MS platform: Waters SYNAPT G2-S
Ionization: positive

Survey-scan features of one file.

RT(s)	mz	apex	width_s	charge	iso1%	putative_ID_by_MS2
82	333.139	1.4e4	34	1	19
82	404.174	1.4e4	17	-	-
82	371.035	1.1e4	33	-	-
82	147.044	1.1e4	24	1	12
82	123.044	1.0e4	21	-	-
82	165.055	1.0e4	24	1	9
82	664.113	1.0e4	38	-	-
85	290.134	3.5e4	29	1	12
85	136.076	2.2e4	24	1	13
85	110.035	1.5e4	29	-	-
85	215.102	1.1e4	33	1	12
90	120.081	2.6e5	16	1	8	C8H10N+
90	153.041	6.1e4	16	-	-
90	103.055	3.2e4	26	1	9
90	161.092	2.0e4	38	1	8
90	136.014	1.6e4	16	-	-
90	166.086	1.4e4	21	1	12
94	210.050	1.1e4	21	-	-
98	267.058	1.1e5	30	1	10
98	312.116	5.5e4	33	1	13
98	426.989	1.8e4	38	1	11
103	123.056	8.0e5	17	1	6
103	328.088	1.7e4	29	-	-
106	248.149	1.2e5	30	1	11
106	404.174	4.5e4	17	-	-
106	657.119	3.4e4	38	1	26
106	360.184	2.5e4	17	-	-
106	306.154	1.9e4	22	1	16
106	673.087	1.7e4	38	1	35
106	679.101	1.4e4	43	-	-
106	689.056	1.1e4	38	1	39
111	651.110	1.6e5	35	1	24
111	261.144	9.1e4	26	1	13
111	595.146	3.0e4	30	-	-
111	688.050	1.2e4	38	-	-
115	613.157	1.6e6	30	1	24
115	635.138	6.9e5	35	1	23
115	227.139	1.1e4	17	-	-
120	666.068	3.8e4	38	-	-
120	267.145	3.3e4	12	1	11
120	667.074	3.0e4	38	1	38
120	359.202	2.7e4	25	1	18
120	240.102	2.5e4	30	1	16
124	484.115	2.9e5	30	1	17
124	355.073	2.4e5	30	1	12
124	307.082	2.2e5	33	2	26
124	130.050	1.6e5	33	1	6
124	308.087	7.9e4	33	1	9
124	538.125	6.4e4	30	1	22	C18H28N5O10S2+
124	298.569	6.3e4	33	2	27
124	409.083	6.0e4	33	1	17
124	275.566	5.6e4	33	2	28
124	231.043	4.0e4	30	1	11
124	269.566	2.6e4	33	2	22
124	506.096	2.4e4	30	1	24
124	243.043	2.1e4	33	1	19
124	326.055	2.1e4	38	2	22
124	257.076	2.1e4	33	1	14
124	242.561	2.0e4	33	2	21
124	235.020	1.4e4	33	1	13
124	290.056	1.3e4	33	2	27
124	179.048	1.3e4	33	-	-
124	177.033	1.3e4	33	1	8
124	466.104	1.1e4	30	-	-
127	344.146	1.0e4	16	-	-
141	218.138	1.6e4	29	1	14
153	407.109	9.9e4	16	1	17
153	276.143	3.4e4	21	1	14
153	250.074	3.2e4	16	-	-
153	429.091	2.4e4	16	-	-
153	423.078	1.2e4	17	-	-
156	385.127	1.7e5	16	1	17	C14H21N6O5S+
156	136.062	1.6e5	16	1	7
156	134.027	1.8e4	16	-	-
156	284.080	1.7e4	16	-	-
156	170.065	1.6e4	16	2	24
161	160.076	2.3e4	17	-	-
170	422.100	2.6e4	17	-	-
170	269.087	2.6e4	21	1	14
170	313.051	2.3e4	29	1	15
170	356.079	1.7e4	17	-	-
173	137.046	1.2e6	21	1	5
173	291.069	1.0e6	21	1	10
173	559.148	7.3e5	17	1	22	C20H24N8NaO10+
173	159.028	2.6e5	21	1	6
173	307.043	1.4e5	21	1	12
173	152.057	1.3e5	21	1	6	C5H6N5O+
173	306.080	6.6e4	21	-	-
173	574.158	3.4e4	17	1	25
173	119.035	3.2e4	21	1	7
173	110.035	2.4e4	21	-	-
173	135.030	1.6e4	21	-	-
173	290.059	1.4e4	17	-	-
173	590.078	1.4e4	17	-	-
173	581.130	1.4e4	21	1	26
173	262.985	1.4e4	21	1	20
173	224.038	1.3e4	14	-	-
173	220.998	1.3e4	21	1	9
173	591.084	1.2e4	17	-	-
173	621.118	1.1e4	17	1	23
179	588.107	3.4e4	12	-	-
179	610.089	1.8e4	12	-	-
182	262.164	3.9e4	17	1	15
186	348.069	2.8e4	16	1	13
191	453.121	3.2e5	14	1	17	C16H22N4NaO10+
191	293.074	1.9e4	29	1	10
191	137.108	1.6e4	21	-	-
191	367.149	1.4e4	17	-	-
194	120.081	7.9e5	17	1	7
194	103.055	9.1e4	17	1	9
194	210.050	3.5e4	17	1	7
194	166.086	2.9e4	17	1	13
194	175.008	1.2e4	17	-	-
199	588.107	8.4e4	17	1	18
199	307.064	7.6e4	22	-	-
199	610.089	4.4e4	17	1	20
199	615.172	2.7e4	17	1	23
199	328.694	1.2e4	21	2	39
199	632.071	1.1e4	22	-	-
199	626.056	1.0e4	26	-	-
203	250.093	3.0e5	12	1	11
203	136.062	1.4e5	17	1	6	C5H6N5+
203	153.041	3.7e4	22	-	-
203	217.104	3.3e4	17	-	-
203	118.086	1.1e4	17	-	-
208	417.244	5.4e4	26	1	21	C17H33N6O6+
208	130.050	2.3e4	25	1	10
208	401.213	1.5e4	12	-	-
208	668.153	1.1e4	16	-	-
212	476.275	1.4e4	21	2	50
215	188.071	3.0e5	16	1	11
215	146.060	1.6e5	16	1	9
215	144.081	4.7e4	16	1	9
215	118.065	4.5e4	16	1	10
215	677.148	3.5e4	21	-	-
215	249.060	2.4e4	16	1	13
215	464.079	2.1e4	21	1	17	2-[[9-[(2S,3S,4R,5R)-3,4-dihydroxy-5-(phosphonooxymethyl)oxolan-2-yl]purin-6-yl]amino]butanedioic acid, C14H18N5O11P [M+H]+
215	170.060	2.1e4	16	1	11
215	227.079	1.9e4	16	1	13
215	612.296	1.2e4	16	1	33
220	240.101	4.9e4	12	1	15	C15H14NO2+
224	404.160	3.2e5	14	1	19
224	317.092	2.3e4	12	-	-
224	185.098	2.3e4	17	-	-
224	186.105	1.7e4	17	-	-
233	550.125	2.8e4	26	1	23
238	180.088	1.3e4	12	-	-
241	250.093	9.8e5	12	-	-
241	136.062	4.2e5	12	1	6
241	420.155	2.4e4	21	1	20
250	404.160	4.4e5	17	1	19
250	382.178	3.2e5	17	1	19
250	338.188	1.6e5	17	1	18
250	334.185	5.7e4	14	1	16
250	420.134	5.2e4	17	1	22
250	185.098	4.3e4	17	-	-
250	317.092	3.3e4	17	1	16
250	186.105	3.3e4	17	1	10
250	230.095	1.6e4	17	-	-
254	232.154	3.0e4	21	-	-
254	217.104	2.6e4	17	-	-
259	252.072	2.8e4	17	-	-
262	249.061	3.7e4	17	1	13
267	188.071	6.2e5	12	1	11
267	146.060	3.3e5	12	1	9
267	144.081	9.9e4	12	1	10
267	118.065	8.9e4	12	1	8
267	170.060	4.3e4	12	1	13
267	227.079	3.5e4	12	-	-
267	159.092	1.9e4	12	-	-
267	143.073	1.7e4	12	-	-
267	142.065	1.5e4	12	-	-
267	132.081	1.4e4	12	-	-
267	613.299	1.1e4	16	-	-
275	664.168	6.1e5	16	1	24
275	686.150	2.0e5	16	1	24
275	261.130	1.2e5	16	-	-
275	437.150	4.3e4	16	1	22
275	702.116	3.8e4	16	-	-
275	708.132	3.3e4	16	1	23
275	283.600	3.2e4	16	-	-
275	351.561	2.8e4	16	-	-
275	566.192	2.8e4	16	1	25
275	717.079	2.7e4	16	-	-
275	718.085	2.1e4	16	-	-
275	130.050	1.8e4	16	-	-
275	535.126	1.2e4	16	-	-
275	739.063	1.1e4	16	-	-
275	730.112	1.0e4	16	-	-
280	786.160	5.9e4	35	1	33
280	417.243	5.5e4	12	-	-
280	808.142	4.6e4	35	1	31
280	348.069	4.5e4	30	1	13	C10H15N5O7P+
280	529.945	1.1e4	18	-	-
283	439.099	4.9e4	30	1	20
283	136.062	2.7e4	30	-	-
283	593.057	2.7e4	18	-	-
283	615.346	1.6e4	18	-	-
283	528.821	1.5e4	21	-	-
283	830.123	1.1e4	35	1	33
297	304.175	5.5e4	16	-	-
301	675.772	4.5e4	26	2	73
301	664.782	3.8e4	26	2	80
301	615.346	2.8e4	21	2	64
301	410.566	2.7e4	16	3	68
301	529.322	1.8e4	16	-	-
301	687.770	1.6e4	21	2	79
301	626.336	1.2e4	25	-	-
301	346.880	1.1e4	25	3	79
305	261.131	7.3e4	16	-	-
319	136.062	2.4e5	12	-	-	C5H6N5+
327	622.321	2.9e4	16	2	40
331	279.685	1.5e4	26	2	31
344	246.169	4.4e4	18	-	-
349	305.157	1.3e5	18	-	-
352	520.281	1.3e4	18	-	-
352	494.015	1.2e4	16	-	-
357	786.160	2.4e4	30	1	30
357	622.320	2.1e4	16	-	-
357	348.069	1.9e4	30	1	12
357	808.142	1.5e4	25	1	34
357	511.267	1.3e4	30	-	-
357	136.062	1.2e4	34	-	-
361	439.100	1.8e4	34	1	21
365	435.204	1.2e4	25	1	28
370	684.672	1.2e4	18	3	116
374	457.110	1.8e4	12	-	-
374	727.374	1.5e4	25	3	103
379	285.097	2.7e4	56	1	18
387	349.182	4.9e5	12	-	-
387	327.200	4.3e5	12	-	-
400	511.296	1.5e4	30	-	-
400	684.673	1.1e4	14	3	97
404	505.773	1.2e4	23	2	60
412	377.144	1.0e5	14	-	-	C17H21N4O6+
412	399.126	6.5e4	14	-	-
412	789.382	2.5e4	18	1	38
421	371.226	6.0e5	18	-	-
421	393.208	4.6e5	18	-	-
421	327.200	1.2e4	12	-	-
430	777.879	5.6e4	25	2	58
430	777.628	3.7e4	25	2	124
434	302.195	1.2e4	14	-	-
434	234.148	1.1e4	14	-	-
439	605.307	4.9e4	12	-	-
448	758.967	1.0e5	21	-	-
448	758.766	9.5e4	21	1	12
448	759.167	7.4e4	27	-	-
448	758.566	4.9e4	21	1	44
448	759.367	4.2e4	43	-	-
448	793.380	1.1e4	21	-	-
448	793.179	1.1e4	16	-	-
451	606.444	1.2e4	21	-	-
455	770.561	8.4e4	27	3	108
455	661.197	7.9e4	27	-	-
455	578.423	7.7e4	21	-	-
455	578.172	7.1e4	21	-	-
455	660.482	6.8e4	27	-	-
455	771.062	6.4e4	27	-	-
455	578.548	5.7e4	21	-	-
455	661.340	5.2e4	27	-	-
455	771.396	2.1e4	30	-	-
455	619.313	1.6e4	35	-	-
455	659.337	1.2e4	39	-	-
460	587.304	1.8e4	30	-	-
460	621.064	1.7e4	30	-	-
460	619.190	1.5e4	27	-	-
469	679.062	2.3e5	27	-	-
469	679.205	2.1e5	27	-	-
469	660.768	2.0e5	27	-	-
469	709.929	1.9e5	27	-	-
469	660.911	1.8e5	27	-	-
469	710.073	1.7e5	27	-	-
469	678.919	1.7e5	27	-	-
469	679.348	1.6e5	27	-	-
469	660.624	1.6e5	27	-	-
469	709.786	1.5e5	27	1	7
469	710.216	1.4e5	27	-	-
469	661.054	1.3e5	27	-	-
469	792.071	1.1e5	27	-	-
469	770.727	1.1e5	27	-	-
469	828.083	8.8e4	23	-	-
469	679.491	8.7e4	27	-	-
469	710.359	8.7e4	27	-	-
469	791.903	8.6e4	27	3	111
469	578.298	8.5e4	27	-	-
469	792.405	7.6e4	27	-	-
469	678.775	7.3e4	27	-	-
469	594.430	7.2e4	27	-	-
469	827.916	6.5e4	30	3	118
469	828.417	6.1e4	23	-	-
469	709.642	5.3e4	23	1	44
469	621.314	5.2e4	27	-	-
469	621.439	5.1e4	27	-	-
469	710.502	4.7e4	23	-	-
469	679.634	4.7e4	27	-	-
469	621.189	4.2e4	27	-	-
469	771.229	4.1e4	21	-	-
469	791.736	3.7e4	27	1	65
469	621.564	3.6e4	30	-	-
469	770.392	3.4e4	27	-	-
469	670.916	3.2e4	23	-	-
469	671.059	2.8e4	23	-	-
469	827.750	2.7e4	30	1	71
469	546.620	2.7e4	27	3	55
469	670.772	2.7e4	23	-	-
469	694.923	2.6e4	23	-	-
469	695.210	2.3e4	23	-	-
469	695.352	2.1e4	23	-	-
469	642.331	2.1e4	30	-	-
469	671.201	2.0e4	21	-	-
469	694.779	1.8e4	23	1	24
469	578.799	1.7e4	34	-	-
469	619.063	1.7e4	21	-	-
469	782.566	1.7e4	18	-	-
469	642.475	1.7e4	18	-	-
469	658.834	1.5e4	25	-	-
469	621.814	1.4e4	23	-	-
469	671.346	1.3e4	23	-	-
469	782.400	1.3e4	27	3	115
469	642.618	1.3e4	18	-	-
469	694.636	1.2e4	23	-	-
469	551.287	1.2e4	21	-	-
469	618.938	1.2e4	27	2	68
469	670.629	1.2e4	18	-	-
469	668.339	1.2e4	23	-	-
469	587.050	1.1e4	23	-	-
469	668.628	1.0e4	18	-	-
473	689.352	1.4e4	21	2	50
473	641.313	1.2e4	30	-	-
478	565.600	2.4e4	16	3	134
478	677.345	1.5e4	25	-	-
478	790.402	1.1e4	25	-	-
478	566.045	1.0e4	16	-	-
482	476.304	5.5e5	13	-	-
482	459.278	3.1e5	16	-	-
485	777.878	7.6e4	13	2	50
485	778.129	6.2e4	13	-	-
490	758.966	2.7e5	18	-	-
490	758.766	2.2e5	14	-	-
490	759.166	2.0e5	18	-	-
490	759.366	1.3e5	18	-	-
490	758.566	9.0e4	14	1	76
490	637.309	3.1e4	44	-	-
490	755.363	1.2e4	21	-	-
494	793.574	1.1e4	18	-	-
499	538.777	2.4e4	25	-	-
499	538.527	2.0e4	25	-	-
499	688.348	1.4e4	23	-	-
499	841.103	1.0e4	18	3	119
508	797.404	1.2e4	21	-	-
521	687.344	1.5e4	26	-	-
524	848.394	1.4e4	21	1	18
533	779.386	1.5e4	14	-	-
538	273.167	1.2e4	21	-	-
581	845.411	2.1e4	35	-	-
581	764.895	1.1e4	27	-	-
581	809.402	1.1e4	31	-	-
585	763.182	6.0e4	18	-	-
585	808.742	5.4e4	22	-	-
585	839.402	5.2e4	24	-	-
585	835.251	4.2e4	18	-	-
585	808.644	4.2e4	18	-	-
585	730.086	4.1e4	26	-	-
585	835.305	3.8e4	18	-	-
585	730.044	3.7e4	22	-	-
585	835.357	3.7e4	18	-	-
585	770.374	3.6e4	31	-	-
585	808.995	3.6e4	24	-	-
585	799.335	2.9e4	18	-	-
585	835.093	2.7e4	26	-	-
585	783.373	2.7e4	35	-	-
585	808.592	2.7e4	18	-	-
585	699.670	2.3e4	35	-	-
585	839.202	2.3e4	18	-	-
585	766.877	2.1e4	37	-	-
585	755.999	2.0e4	22	-	-
585	835.464	1.8e4	32	-	-
585	793.389	1.8e4	35	-	-
585	762.368	1.6e4	35	-	-
585	766.628	1.3e4	39	2	112
590	835.411	3.1e4	18	-	-
590	755.877	2.7e4	31	2	99
590	767.001	2.1e4	35	-	-
590	807.893	1.6e4	28	-	-
590	785.387	1.2e4	18	-	-
590	841.951	1.1e4	28	-	-
590	804.004	1.1e4	28	-	-
590	834.412	1.1e4	22	-	-
590	844.406	1.0e4	22	-	-
590	824.395	1.0e4	31	1	70
594	769.374	1.1e4	37	-	-
599	705.051	1.5e5	17	-	-
599	846.060	9.9e4	13	-	-
599	846.161	8.4e4	13	-	-
599	769.511	7.0e4	22	-	-
599	803.184	2.8e4	26	-	-
599	802.938	2.0e4	22	-	-
599	763.631	1.6e4	48	-	-
599	703.385	1.2e4	32	-	-
